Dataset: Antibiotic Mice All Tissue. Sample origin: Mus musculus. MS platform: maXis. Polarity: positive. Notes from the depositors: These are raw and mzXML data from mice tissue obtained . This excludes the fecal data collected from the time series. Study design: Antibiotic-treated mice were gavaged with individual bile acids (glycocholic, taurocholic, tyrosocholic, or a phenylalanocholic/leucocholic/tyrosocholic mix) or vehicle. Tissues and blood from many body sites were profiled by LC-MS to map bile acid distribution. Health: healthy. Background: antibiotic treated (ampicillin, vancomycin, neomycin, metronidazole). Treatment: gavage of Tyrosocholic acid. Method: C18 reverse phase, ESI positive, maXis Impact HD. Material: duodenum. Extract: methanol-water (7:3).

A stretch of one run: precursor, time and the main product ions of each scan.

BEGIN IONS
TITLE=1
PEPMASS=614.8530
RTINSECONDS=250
503.255 9
502.263 19
499.314 10
486.263 17
484.280 8
480.270 22
462.259 20
387.187 20
385.190 8
371.226 10
369.172 11
359.172 8
357.178 8
341.185 8
331.171 10
330.169 8
285.150 8
263.137 16
258.149 17
244.108 8
242.150 9
233.159 11
231.114 8
230.158 13
230.116 12
229.162 8
229.117 100
227.176 8
217.152 15
215.140 15
202.127 9
201.122 73
185.127 8
155.081 8
129.105 15
126.017 16
END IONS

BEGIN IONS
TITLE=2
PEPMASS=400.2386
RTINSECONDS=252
393.244 4
329.191 5
314.150 5
298.174 9
297.173 4
296.169 8
280.162 8
272.170 18
271.171 4
256.144 5
255.144 20
254.155 4
245.125 9
219.147 5
217.130 7
212.136 7
201.124 14
197.102 6
186.094 6
185.158 4
185.091 31
175.118 8
173.128 21
172.106 7
171.112 15
167.082 12
157.096 17
144.117 7
143.116 59
140.078 4
129.102 6
121.082 9
120.080 100
115.087 7
112.087 8
86.096 6
END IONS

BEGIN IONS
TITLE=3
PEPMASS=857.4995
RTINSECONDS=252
843.462 3
842.457 4
601.363 7
600.918 2
600.853 18
600.355 63
600.261 3
599.854 100
599.767 2
599.354 15
598.847 25
598.347 3
538.286 3
508.250 3
499.277 4
498.283 8
483.274 2
482.269 2
481.276 11
480.275 25
462.254 4
455.272 5
454.263 13
446.256 2
402.170 3
379.231 2
355.232 8
337.255 4
327.237 3
327.196 2
242.150 2
242.114 3
228.139 2
185.126 5
157.128 3
126.022 5
END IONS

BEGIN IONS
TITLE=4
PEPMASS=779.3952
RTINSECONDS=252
777.455 4
719.317 5
647.799 4
533.369 4
525.271 5
523.801 4
523.283 5
522.341 4
520.256 8
519.759 4
516.290 12
500.290 7
499.284 12
498.284 30
496.265 6
483.278 11
482.268 31
481.272 38
480.271 100
464.273 7
463.268 7
463.207 4
462.262 39
412.189 4
356.239 4
355.254 9
337.255 9
319.248 4
316.131 4
266.122 9
265.113 5
248.111 4
230.116 5
201.063 4
187.104 4
126.023 9
END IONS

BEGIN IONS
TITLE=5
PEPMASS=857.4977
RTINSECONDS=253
857.506 5
855.452 5
843.454 4
842.462 4
770.482 3
769.891 3
601.355 13
600.860 36
600.360 95
600.267 7
599.854 100
599.345 13
598.840 10
598.300 4
597.795 4
567.350 3
538.265 5
516.307 3
500.292 4
499.288 4
498.280 15
483.292 4
482.271 6
481.281 17
480.270 67
462.263 11
454.263 18
443.219 3
400.211 3
355.262 3
355.229 10
328.230 4
279.130 4
263.124 4
242.138 3
233.146 4
END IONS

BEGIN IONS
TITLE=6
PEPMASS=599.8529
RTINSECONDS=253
599.857 20
480.274 14
462.271 17
455.209 12
355.254 15
355.230 15
355.184 15
337.246 14
328.243 16
327.238 49
275.168 10
270.114 11
243.153 23
242.148 100
242.116 19
233.128 12
233.096 10
229.150 18
229.102 10
227.172 15
216.128 9
215.140 10
213.161 10
211.136 11
187.110 11
185.164 10
185.128 38
172.117 11
171.112 23
157.131 47
143.118 22
129.098 11
126.025 17
120.079 15
102.058 10
86.095 9
END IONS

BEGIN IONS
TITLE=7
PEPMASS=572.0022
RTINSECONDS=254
570.210 14
552.200 12
515.309 18
480.276 33
463.263 12
462.265 20
441.272 20
399.235 12
355.262 28
338.252 20
337.256 27
328.189 24
326.173 14
318.171 24
302.149 15
243.120 14
229.156 37
229.112 21
217.132 22
215.141 19
213.156 28
213.078 14
208.064 15
201.124 36
197.126 18
185.163 13
185.133 17
175.118 13
173.129 14
171.111 56
169.133 18
143.115 100
136.075 16
126.024 48
120.080 48
84.043 13
END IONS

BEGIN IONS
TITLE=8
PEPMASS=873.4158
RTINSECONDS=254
756.346 14
645.269 17
644.252 20
643.253 76
574.231 7
573.220 22
572.220 100
554.209 11
502.188 17
501.178 94
501.127 8
481.278 11
480.271 44
474.186 7
473.189 30
462.271 17
455.176 8
389.103 7
389.066 5
388.096 56
356.269 7
337.248 10
302.138 7
276.126 6
256.164 7
243.133 6
231.165 6
229.114 7
227.172 11
215.132 5
213.123 5
201.125 8
187.104 12
185.163 7
126.021 10
86.097 8
END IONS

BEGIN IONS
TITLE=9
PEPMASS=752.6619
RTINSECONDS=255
752.666 4
749.404 4
692.896 5
692.388 5
624.840 4
624.594 13
624.348 33
624.093 73
623.842 100
623.591 85
581.992 4
580.685 4
580.343 15
580.009 10
519.604 4
516.294 4
498.285 5
496.262 4
495.251 4
482.287 5
481.281 6
480.278 16
478.266 4
469.261 6
468.753 13
463.274 4
462.265 15
460.249 5
459.751 7
419.237 4
418.239 7
361.686 5
279.129 7
213.158 3
157.133 6
126.022 9
END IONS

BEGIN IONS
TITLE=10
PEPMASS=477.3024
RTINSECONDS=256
469.247 5
468.244 16
462.263 3
440.245 6
398.209 5
397.206 26
369.209 11
340.259 4
337.249 4
331.232 13
308.174 4
307.676 8
300.153 7
285.123 8
284.123 51
256.125 5
243.133 3
228.175 9
227.173 78
218.149 8
215.136 4
211.142 4
201.124 3
200.182 14
199.179 100
199.105 3
183.148 5
155.082 13
147.111 9
136.077 3
130.085 3
129.101 11
126.022 7
120.079 7
110.071 4
86.096 24
END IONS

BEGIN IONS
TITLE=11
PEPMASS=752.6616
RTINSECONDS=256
752.660 4
750.399 5
636.402 6
624.598 17
624.341 39
624.091 68
623.841 100
623.590 59
614.299 5
580.342 8
519.621 4
519.273 6
498.290 9
497.274 7
496.272 11
495.800 11
495.292 9
494.781 6
493.789 6
482.278 6
481.275 11
480.273 25
478.255 5
469.254 10
468.755 21
462.263 17
460.244 7
459.756 5
418.237 8
361.684 5
279.131 23
249.121 8
229.154 7
221.130 5
213.161 5
185.127 5
END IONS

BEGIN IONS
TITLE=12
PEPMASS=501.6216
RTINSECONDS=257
487.294 27
481.288 8
407.208 14
375.215 27
374.212 100
361.688 13
357.189 7
340.185 16
328.149 10
326.171 10
303.178 26
286.148 18
277.144 11
269.123 11
251.115 8
240.132 10
229.150 9
227.102 52
215.137 11
213.159 32
201.125 9
200.105 10
199.106 37
186.167 7
185.164 48
175.117 31
173.130 7
136.076 16
129.101 24
126.020 10
120.079 10
116.071 8
110.070 7
102.057 7
86.096 15
84.042 7
END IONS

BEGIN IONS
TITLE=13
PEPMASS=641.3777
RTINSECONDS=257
480.279 18
452.320 15
339.239 44
331.124 21
314.170 56
297.158 16
296.159 34
286.169 20
282.184 16
272.159 18
260.084 33
244.168 19
242.076 26
229.151 61
229.115 18
215.137 17
213.157 45
211.141 29
201.122 22
201.085 26
197.131 21
187.145 18
186.164 26
186.122 20
185.163 100
183.149 59
175.114 18
173.124 29
169.133 16
159.111 18
156.083 17
136.075 23
129.100 99
126.020 16
110.070 23
86.096 36
END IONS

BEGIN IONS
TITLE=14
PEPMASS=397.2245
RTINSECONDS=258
391.198 18
366.149 11
297.149 12
276.172 11
269.164 11
258.154 17
252.106 13
245.126 14
244.129 38
235.108 11
231.123 11
229.113 24
226.115 72
223.153 33
215.138 15
209.091 16
206.130 12
201.117 32
185.094 16
183.148 15
175.120 19
173.130 72
169.096 15
159.084 18
147.108 14
136.072 32
131.079 21
130.105 13
129.101 100
121.085 17
120.079 94
113.075 16
110.072 28
104.051 12
86.097 36
84.080 35
END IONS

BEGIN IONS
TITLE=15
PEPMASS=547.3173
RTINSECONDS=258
302.170 26
298.135 28
282.180 27
263.135 32
244.163 26
229.154 41
228.132 27
217.132 33
216.097 20
215.136 36
213.158 34
213.085 23
211.142 24
201.121 75
197.125 23
187.142 25
187.105 49
186.124 21
185.126 29
183.146 39
175.120 29
173.126 100
171.111 60
159.111 34
159.092 33
157.097 42
155.080 45
147.113 31
147.073 33
136.075 42
129.100 71
127.083 29
120.079 44
104.053 24
102.056 38
86.097 38
END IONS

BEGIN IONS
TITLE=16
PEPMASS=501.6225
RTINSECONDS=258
499.296 18
487.291 31
463.261 20
407.211 22
375.212 39
374.214 100
337.256 26
303.174 32
286.155 25
269.120 17
257.157 18
229.159 21
227.103 59
217.079 22
215.140 49
213.161 22
201.123 37
200.137 19
199.106 57
199.070 22
197.128 17
187.146 29
185.166 39
175.118 49
173.127 29
171.110 24
169.129 17
159.108 23
159.093 30
130.095 18
129.102 67
126.021 41
120.080 38
110.072 28
102.053 29
86.096 35
END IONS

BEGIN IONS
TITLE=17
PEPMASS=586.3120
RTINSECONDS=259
575.335 13
332.125 12
328.659 12
328.151 18
314.214 13
244.165 14
244.116 12
231.079 11
229.151 41
229.116 23
217.089 17
215.136 31
213.160 62
211.147 12
201.121 45
200.137 14
187.105 12
186.164 17
185.164 100
185.128 24
183.149 12
173.089 20
157.133 35
156.077 31
145.096 19
143.117 12
132.102 12
130.054 14
129.102 32
126.020 12
121.084 15
120.081 77
116.071 16
110.072 17
102.057 25
86.096 40
END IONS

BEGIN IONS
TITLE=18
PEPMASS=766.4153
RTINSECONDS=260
766.415 3
764.911 3
764.449 5
764.400 6
763.923 4
763.416 9
746.406 3
682.371 3
657.349 6
656.851 14
656.346 10
608.842 3
595.994 9
595.661 26
595.326 55
594.992 100
594.656 90
536.254 4
509.295 3
499.294 4
498.287 10
497.278 9
496.272 21
483.742 3
483.250 4
481.277 4
480.274 9
478.262 10
463.273 4
462.269 9
460.245 3
237.136 15
229.154 3
211.150 4
201.123 3
126.027 4
END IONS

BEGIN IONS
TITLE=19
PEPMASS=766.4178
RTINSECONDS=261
764.408 26
763.911 31
763.410 22
657.347 14
656.851 26
656.351 51
595.669 32
595.328 44
594.992 92
594.656 100
511.299 18
498.290 16
496.272 33
481.277 26
480.268 31
478.265 15
462.266 49
429.210 13
417.217 16
411.260 19
337.251 15
328.165 19
312.184 14
303.102 13
285.153 13
263.133 16
247.110 13
243.131 20
237.133 13
229.152 16
215.139 26
213.160 17
197.125 21
187.140 16
187.108 16
136.075 12
END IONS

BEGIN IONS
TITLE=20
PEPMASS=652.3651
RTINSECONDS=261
652.362 15
643.354 10
546.793 11
546.292 14
496.771 11
496.270 19
495.768 18
488.283 6
480.269 9
462.261 6
315.209 8
314.206 46
302.143 9
288.204 11
270.178 7
263.136 28
243.135 8
231.112 6
229.153 13
227.101 7
217.123 6
215.140 12
214.161 11
213.157 100
201.122 11
199.105 9
187.142 8
186.171 7
185.164 39
171.110 9
159.088 10
136.076 9
129.103 11
126.022 9
120.080 7
86.095 10
END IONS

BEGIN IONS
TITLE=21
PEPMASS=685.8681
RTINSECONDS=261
685.872 42
684.355 7
652.345 20
641.842 10
641.346 14
627.856 8
627.351 14
606.305 14
581.298 12
578.803 8
538.261 21
496.269 9
491.283 9
480.275 14
463.286 7
444.243 14
392.180 13
344.197 13
343.197 50
328.220 27
311.211 20
310.212 83
277.151 11
254.147 13
249.160 13
229.150 11
216.138 9
215.137 100
201.121 12
199.181 9
197.126 36
189.123 16
187.142 60
169.129 8
136.075 16
86.096 17
END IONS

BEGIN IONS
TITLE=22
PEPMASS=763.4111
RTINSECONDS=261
763.400 26
761.418 22
760.402 14
657.339 23
656.851 18
656.355 41
595.318 16
594.997 20
594.653 31
542.297 19
538.280 17
508.249 14
498.280 33
497.271 42
496.268 100
481.286 19
480.275 60
478.256 44
462.265 64
460.247 15
441.247 14
371.259 15
337.244 18
272.168 15
248.130 15
237.131 34
231.060 14
229.152 28
215.135 36
201.119 28
197.127 22
187.108 18
185.159 14
169.136 14
129.102 16
126.023 41
END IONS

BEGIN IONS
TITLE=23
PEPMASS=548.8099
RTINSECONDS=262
495.281 8
494.274 7
486.258 5
476.244 6
464.287 6
453.220 5
431.313 5
397.317 5
364.151 5
342.156 5
337.219 6
324.171 7
322.187 5
320.163 5
264.137 26
263.137 100
260.112 6
238.073 5
237.123 5
229.126 7
227.172 6
225.100 7
223.143 9
220.108 12
217.107 5
201.122 5
199.067 5
197.133 6
188.117 6
187.105 11
171.116 10
156.081 9
147.079 5
132.100 9
129.104 14
104.045 6
END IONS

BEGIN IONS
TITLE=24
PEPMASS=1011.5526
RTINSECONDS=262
996.585 4
886.544 3
518.308 3
517.301 9
516.293 26
515.283 6
514.282 22
512.261 2
500.298 8
499.289 16
498.286 84
498.174 2
497.275 31
496.269 94
494.253 2
483.299 3
482.288 10
481.278 18
480.276 98
479.263 7
478.259 30
466.289 4
465.284 15
464.280 66
463.270 16
462.265 100
461.248 8
460.247 21
450.262 2
434.325 3
337.249 10
335.237 4
126.020 5
END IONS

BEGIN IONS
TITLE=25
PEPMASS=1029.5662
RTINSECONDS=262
1029.573 3
1013.565 2
518.296 4
517.302 13
516.297 50
515.282 3
514.280 9
500.289 5
499.289 26
498.286 100
497.276 7
496.272 24
482.281 4
481.280 25
480.276 89
479.266 3
478.260 9
464.272 8
463.269 27
462.265 98
460.245 5
337.250 5
END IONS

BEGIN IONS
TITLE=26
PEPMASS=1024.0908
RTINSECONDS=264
1021.576 3
1020.499 3
1019.595 3
1018.588 4
1017.603 11
1016.582 21
1015.590 41
1015.458 3
1014.592 5
1013.549 4
1012.546 3
1011.584 3
997.572 3
519.290 3
518.291 10
517.296 25
516.294 100
516.172 3
501.289 4
500.289 7
499.292 28
498.287 90
498.206 6
497.273 6
496.264 3
496.212 3
484.262 3
482.281 6
481.277 15
480.276 63
465.278 3
464.272 6
463.272 13
462.269 36
460.247 4
337.256 3
END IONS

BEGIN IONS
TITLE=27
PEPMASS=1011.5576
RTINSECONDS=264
765.421 2
538.275 3
517.297 4
516.297 27
500.290 3
499.293 9
498.287 60
497.277 3
496.268 3
482.276 3
481.281 9
480.275 71
479.263 3
478.271 4
465.284 3
464.278 11
463.263 18
462.264 100
338.255 3
337.250 11
229.158 2
215.137 2
END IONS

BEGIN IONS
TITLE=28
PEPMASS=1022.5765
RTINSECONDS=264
1020.166 3
1019.578 5
1018.598 11
1017.596 16
1016.599 15
1015.592 30
1014.602 3
1014.546 3
1013.578 3
1011.552 3
519.295 6
518.291 12
517.300 32
516.293 100
516.188 3
516.066 3
512.260 4
501.286 7
500.285 3
499.331 3
499.287 18
498.283 67
498.209 5
483.289 5
483.232 3
482.271 9
481.277 17
480.464 3
480.275 48
478.256 4
465.257 3
464.271 8
463.264 14
462.261 26
337.247 3
261.151 2
END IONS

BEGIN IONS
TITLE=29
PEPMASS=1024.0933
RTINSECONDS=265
1022.566 5
1021.522 6
1017.581 14
1016.595 12
1015.610 21
1015.573 16
1014.584 5
1011.554 5
854.811 4
767.864 6
767.391 4
762.445 5
519.333 6
518.295 10
517.296 17
516.295 74
514.286 5
500.282 7
499.287 12
498.284 100
496.320 6
496.274 4
481.275 11
480.277 50
480.170 6
465.289 4
463.266 14
462.264 61
337.245 6
272.179 5
228.810 4
END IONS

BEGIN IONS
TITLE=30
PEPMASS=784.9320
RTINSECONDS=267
668.422 3
667.338 4
560.319 3
540.284 9
539.291 23
538.278 81
533.321 5
532.866 4
521.266 5
520.263 12
517.309 6
516.292 27
502.266 3
501.284 4
500.289 6
499.286 16
498.286 45
483.288 5
482.268 6
481.276 23
480.274 63
478.251 3
465.267 7
464.271 8
463.271 31
463.224 4
462.267 100
413.256 6
337.249 12
337.134 3
313.150 4
311.165 4
252.124 4
229.153 3
213.169 3
110.073 4
END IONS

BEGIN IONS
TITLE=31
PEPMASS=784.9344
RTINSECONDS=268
540.271 9
539.285 20
539.214 5
538.278 100
538.206 4
535.323 3
534.325 3
533.322 3
520.273 12
518.294 4
517.295 10
516.295 31
500.283 12
499.283 18
498.284 49
498.208 5
481.279 16
480.276 63
464.275 8
463.270 39
462.264 81
413.273 4
395.227 3
394.191 4
355.268 3
338.256 3
337.253 8
337.218 4
303.136 4
284.165 4
274.113 4
263.138 5
248.132 3
217.200 4
215.135 4
204.088 4
END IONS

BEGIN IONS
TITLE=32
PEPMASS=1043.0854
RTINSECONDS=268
1038.719 4
1035.578 5
1034.582 13
1033.647 12
1033.588 41
1032.586 65
1032.470 5
1031.588 100
1013.593 4
876.363 5
540.275 5
539.273 6
538.284 10
538.232 4
534.327 5
533.322 23
528.360 4
519.305 5
518.305 6
517.307 30
517.256 4
516.298 71
516.216 7
500.291 9
500.250 4
499.283 20
498.288 58
483.287 6
482.285 7
481.288 15
480.276 37
463.264 19
462.268 47
369.229 4
337.251 7
199.067 4
END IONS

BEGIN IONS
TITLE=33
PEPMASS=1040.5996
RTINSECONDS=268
1037.583 4
1036.608 4
1035.585 11
1034.665 5
1034.601 4
1034.554 7
1034.475 5
1033.603 21
1032.578 51
1032.489 6
1031.586 100
1031.463 5
546.330 4
539.280 6
538.280 17
534.330 8
533.314 17
527.282 4
522.268 4
520.288 7
519.285 4
518.292 10
517.301 19
516.292 61
501.281 7
500.289 10
499.288 22
499.252 4
498.284 51
498.235 6
481.271 13
481.211 5
480.270 46
464.263 4
463.267 19
462.255 37
END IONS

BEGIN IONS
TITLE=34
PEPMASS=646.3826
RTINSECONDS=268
644.365 6
607.422 6
572.251 7
480.272 14
472.231 6
463.269 10
462.264 42
415.179 7
391.202 6
381.241 9
371.221 6
354.255 7
327.200 9
319.241 6
318.182 11
308.196 8
287.161 7
286.175 14
284.200 10
264.142 6
263.137 13
263.093 6
261.133 6
245.130 9
243.169 9
229.148 9
227.175 31
216.143 8
215.138 100
214.128 6
212.097 6
201.119 9
199.175 12
185.120 6
183.141 6
157.108 6
END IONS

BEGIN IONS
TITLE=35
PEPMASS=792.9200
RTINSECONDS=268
789.434 5
684.382 4
554.281 5
546.281 6
538.278 22
536.843 5
528.300 4
517.312 7
516.294 27
499.284 8
498.286 28
482.276 6
481.275 17
480.277 56
465.273 4
464.268 9
463.271 27
462.265 100
462.208 9
337.258 12
284.197 4
261.137 4
219.111 5
219.028 4
216.141 4
END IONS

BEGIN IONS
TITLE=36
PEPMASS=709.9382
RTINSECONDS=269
709.932 7
640.438 13
547.331 11
540.255 16
539.248 10
532.313 6
509.301 6
498.286 9
481.267 7
480.281 19
470.326 8
463.272 12
462.267 57
433.251 7
387.236 9
357.258 12
338.273 9
337.252 20
328.224 8
328.200 12
327.206 50
326.187 8
319.246 9
311.174 6
300.155 10
299.212 25
299.176 8
282.102 6
263.142 10
245.126 18
244.163 30
215.131 19
214.116 100
186.115 8
136.074 6
120.074 10
END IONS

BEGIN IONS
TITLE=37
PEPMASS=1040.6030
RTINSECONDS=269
1037.599 9
1036.591 13
1035.591 9
1034.581 14
1033.590 34
1032.597 53
1031.589 100
1031.450 4
1013.481 4
783.443 5
604.316 4
538.280 28
534.315 6
533.324 19
532.307 5
528.367 4
523.297 5
521.290 4
519.301 7
518.290 7
517.298 23
516.296 52
509.320 4
500.289 5
499.285 19
498.284 49
498.223 4
498.170 5
482.292 4
481.269 15
480.273 33
465.273 4
464.255 4
463.254 7
462.265 45
207.062 4
END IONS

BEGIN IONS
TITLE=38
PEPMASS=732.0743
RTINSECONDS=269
730.428 4
699.352 5
598.347 8
586.290 5
585.235 5
569.250 5
516.288 5
498.297 5
486.273 4
481.288 5
480.267 9
470.283 6
463.269 7
462.260 27
395.264 4
357.222 5
337.253 5
328.182 6
319.240 5
315.167 8
302.160 5
280.140 4
249.131 5
245.137 11
244.126 100
228.133 6
215.146 7
214.118 6
200.110 5
196.093 4
187.091 5
160.098 5
147.074 7
141.106 6
126.023 5
86.099 5
END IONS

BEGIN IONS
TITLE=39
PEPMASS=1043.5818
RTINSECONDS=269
1034.602 10
1033.594 23
1032.586 55
1031.587 100
1031.450 3
1031.310 4
906.481 4
539.277 8
538.280 19
535.330 5
534.328 8
533.321 17
528.333 4
518.292 5
517.300 12
516.296 44
516.224 5
500.291 8
499.291 15
498.287 52
498.236 3
498.202 5
482.292 3
481.265 4
480.272 43
464.262 6
464.227 4
463.271 11
462.260 25
462.202 7
461.242 4
355.277 3
337.245 5
305.690 3
271.182 3
146.121 4
END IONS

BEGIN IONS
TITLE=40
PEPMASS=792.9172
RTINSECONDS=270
790.398 5
604.321 4
568.347 4
539.317 4
539.276 5
538.272 10
538.247 8
520.276 5
518.309 4
517.297 6
516.299 37
500.274 7
499.290 9
498.288 58
487.201 4
482.272 5
481.287 18
481.249 5
480.272 52
465.305 4
464.273 14
464.236 4
463.265 23
462.265 100
366.183 4
362.206 4
354.170 4
338.252 5
337.249 9
319.234 8
316.150 4
279.091 5
258.102 4
227.140 4
217.113 5
120.082 4
END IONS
